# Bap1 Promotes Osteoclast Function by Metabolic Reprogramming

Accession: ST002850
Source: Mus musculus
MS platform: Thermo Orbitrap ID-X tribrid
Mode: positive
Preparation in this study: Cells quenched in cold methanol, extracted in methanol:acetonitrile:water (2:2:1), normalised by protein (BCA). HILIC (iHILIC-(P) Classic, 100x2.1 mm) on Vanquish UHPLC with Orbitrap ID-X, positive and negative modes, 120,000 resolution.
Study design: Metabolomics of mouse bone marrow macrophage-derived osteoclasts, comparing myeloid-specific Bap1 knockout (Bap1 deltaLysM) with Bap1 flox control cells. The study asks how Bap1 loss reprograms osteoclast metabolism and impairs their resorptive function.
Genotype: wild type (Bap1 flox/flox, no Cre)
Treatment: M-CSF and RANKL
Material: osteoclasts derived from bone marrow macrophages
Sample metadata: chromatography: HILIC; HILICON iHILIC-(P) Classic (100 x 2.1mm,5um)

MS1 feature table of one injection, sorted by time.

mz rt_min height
359.229 4.81 4.1e4
740.570 4.81 3.6e4
500.247 4.81 3.3e4
757.912 4.81 3.2e4
200.139 4.81 3.1e4
399.187 4.81 2.7e4
436.254 4.81 2.4e4
430.266 4.84 2.0e5
478.269 4.84 1.6e5
365.218 4.84 1.3e5
146.081 4.84 1.3e5
786.164 4.84 1.1e5
501.340 4.84 1.1e5
805.912 4.84 1.0e5
741.171 4.84 7.7e4
740.971 4.84 7.2e4
409.748 4.84 7.1e4
116.074 4.84 7.0e4
346.198 4.84 6.1e4
203.139 4.84 5.8e4
378.711 4.84 5.7e4
655.414 4.84 4.5e4
517.262 4.84 4.3e4
202.180 4.84 3.5e4
116.076 4.84 2.9e4
328.211 4.84 2.8e4
567.191 4.87 2.5e5
474.304 4.87 2.4e5
124.087 4.87 2.0e5
318.203 4.87 1.8e5
153.041 4.87 1.6e5
729.893 4.87 1.4e5
446.297 4.87 1.4e5
487.324 4.87 1.4e5
284.095 4.87 1.3e5
306.081 4.87 1.3e5
415.753 4.87 1.2e5
476.235 4.87 1.1e5
153.054 4.87 9.2e4
343.161 4.87 8.6e4
338.184 4.87 6.6e4
637.804 4.87 6.6e4
135.030 4.87 6.5e4
472.277 4.87 6.3e4
657.429 4.87 5.8e4
379.701 4.87 5.7e4
594.806 4.87 5.7e4
176.093 4.87 5.2e4
558.361 4.87 5.1e4
353.722 4.87 5.0e4
557.329 4.87 4.8e4
630.345 4.87 4.2e4
605.341 4.87 4.0e4
417.290 4.87 3.9e4
101.071 4.87 3.5e4
243.655 4.87 3.3e4
540.832 4.87 3.1e4
290.269 4.87 2.9e4
524.245 4.87 2.7e4
544.345 4.87 2.1e4
437.214 4.90 1.2e5
791.360 4.90 1.2e5
101.017 4.90 1.0e5
285.096 4.90 8.7e4
371.229 4.90 7.9e4
593.205 4.90 7.7e4
517.335 4.90 6.7e4
100.076 4.90 6.2e4
443.214 4.90 6.1e4
658.352 4.90 4.3e4
545.341 4.90 4.1e4
171.096 4.90 3.8e4
765.910 4.90 3.5e4
500.762 4.90 2.7e4
461.244 4.90 2.6e4
557.366 4.90 2.3e4
535.324 4.90 1.9e4
419.240 4.92 1.3e5
556.235 4.92 8.9e4
425.177 4.92 8.5e4
470.272 4.92 8.0e4
488.283 4.92 7.9e4
294.689 4.92 7.0e4
504.257 4.92 4.9e4
462.249 4.92 4.2e4
415.211 4.92 3.4e4
304.300 4.92 2.8e4
133.063 4.92 2.7e4
122.098 4.92 1.9e4
643.281 4.95 2.0e5
173.478 4.95 1.4e5
505.280 4.95 1.4e5
705.346 4.95 1.4e5
391.234 4.95 1.4e5
332.711 4.95 1.3e5
399.698 4.95 1.3e5
282.118 4.95 9.9e4
197.044 4.95 8.0e4
492.726 4.95 7.6e4
250.092 4.95 7.5e4
262.669 4.95 6.6e4
412.735 4.95 6.6e4
196.073 4.95 6.4e4
342.226 4.95 6.3e4
414.087 4.95 5.7e4
167.034 4.95 5.5e4
602.362 4.95 4.7e4
430.771 4.95 4.5e4
524.308 4.95 3.5e4
512.283 4.95 3.1e4
488.328 4.95 2.5e4
672.363 4.95 2.3e4
124.076 4.95 2.1e4
107.060 4.95 2.1e4
272.172 4.95 2.0e4
501.314 4.98 2.5e5
619.219 4.98 2.2e5
256.082 4.98 2.2e5
976.447 4.98 2.1e5
332.076 4.98 1.8e5
563.283 4.98 1.5e5
330.695 4.98 1.2e5
121.028 4.98 1.1e5
400.227 4.98 8.1e4
581.286 4.98 7.9e4
513.339 4.98 6.4e4
348.069 4.98 6.4e4
220.093 4.98 6.0e4
214.071 4.98 5.8e4
442.266 4.98 5.6e4
636.246 4.98 5.6e4
179.034 4.98 5.4e4
215.055 4.98 5.3e4
232.082 4.98 5.0e4
151.039 4.98 5.0e4
597.335 4.98 4.5e4
654.357 4.98 4.5e4
196.060 4.98 4.4e4
517.298 4.98 4.2e4
99.055 4.98 3.9e4
451.230 4.98 3.4e4
598.392 4.98 3.1e4
228.196 4.98 2.7e4
559.320 4.98 2.6e4
175.054 4.98 2.6e4
127.073 4.98 2.4e4
106.053 4.98 1.7e4
557.341 5.01 1.3e5
399.235 5.01 1.1e5
229.155 5.01 1.1e5
132.102 5.01 1.1e5
473.308 5.01 1.0e5
641.201 5.01 9.3e4
437.251 5.01 8.4e4
361.221 5.01 8.1e4
587.315 5.01 8.0e4
423.235 5.01 7.9e4
543.314 5.01 7.7e4
450.271 5.01 6.4e4
143.082 5.01 5.7e4
503.297 5.01 4.7e4
458.297 5.01 4.7e4
276.169 5.01 4.7e4
503.271 5.01 4.1e4
618.346 5.01 3.2e4
172.116 5.01 2.8e4
799.070 5.01 2.8e4
268.104 5.01 2.3e4
336.110 5.01 2.2e4
531.325 5.04 9.3e4
375.187 5.04 8.4e4
395.229 5.04 7.6e4
409.244 5.04 7.4e4
798.577 5.04 6.9e4
508.288 5.04 6.8e4
474.292 5.04 6.7e4
476.264 5.04 6.2e4
373.220 5.04 5.9e4
529.334 5.04 4.0e4
291.180 5.04 3.9e4
404.234 5.04 3.6e4
502.343 5.04 3.2e4
574.356 5.04 3.0e4
129.102 5.04 2.8e4
406.227 5.04 2.6e4
491.187 5.07 2.5e5
359.265 5.07 1.9e5
334.161 5.07 1.4e5
614.362 5.07 1.0e5
334.690 5.07 8.3e4
595.291 5.07 5.2e4
298.187 5.07 5.0e4
482.272 5.07 3.9e4
504.277 5.07 3.6e4
585.336 5.07 3.2e4
362.102 5.07 2.5e4
147.044 5.09 2.5e5
162.108 5.09 2.4e5
95.049 5.09 2.0e5
391.212 5.09 2.0e5
